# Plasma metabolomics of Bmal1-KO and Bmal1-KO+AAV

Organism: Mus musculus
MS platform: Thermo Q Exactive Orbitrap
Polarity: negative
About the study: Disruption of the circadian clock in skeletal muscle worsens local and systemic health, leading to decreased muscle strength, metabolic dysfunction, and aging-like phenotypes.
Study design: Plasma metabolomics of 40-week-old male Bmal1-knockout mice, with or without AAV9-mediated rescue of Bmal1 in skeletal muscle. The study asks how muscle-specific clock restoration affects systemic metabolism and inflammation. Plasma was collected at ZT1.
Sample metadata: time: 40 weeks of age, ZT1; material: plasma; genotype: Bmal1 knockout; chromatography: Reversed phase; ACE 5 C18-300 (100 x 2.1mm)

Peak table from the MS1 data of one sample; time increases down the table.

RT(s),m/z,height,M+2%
46,508.623,3.6e5,-
46,514.612,3.5e5,-
46,532.582,3.3e5,-
46,806.399,3.1e5,-
46,712.451,3.1e5,-
46,816.388,3.1e5,-
46,406.683,3.0e5,-
46,752.437,2.9e5,-
46,524.597,2.9e5,-
46,798.413,2.9e5,-
46,680.501,2.9e5,-
46,356.710,2.8e5,-
46,652.494,2.6e5,-
46,420.660,2.6e5,-
46,626.535,2.4e5,-
46,269.979,2.1e5,-
46,627.533,2.1e5,-
46,642.510,1.9e5,-
46,564.584,7.3e5,-
46,272.991,7.0e5,-
46,136.877,5.4e5,-
46,274.988,5.4e5,-
46,692.481,5.0e5,-
46,448.667,5.0e5,-
46,638.517,4.8e5,-
46,830.365,4.3e5,-
46,572.570,4.2e5,-
46,678.504,3.4e5,-
46,690.483,3.2e5,-
46,632.527,3.1e5,-
46,616.550,3.0e5,-
46,607.644,2.9e5,-
46,214.706,2.7e5,-
46,362.702,2.3e5,-
46,533.711,2.3e5,-
46,419.792,2.3e5,-
46,214.020,5.8e5,-
46,498.638,4.5e5,-
46,375.810,4.4e5,-
46,390.709,3.7e5,-
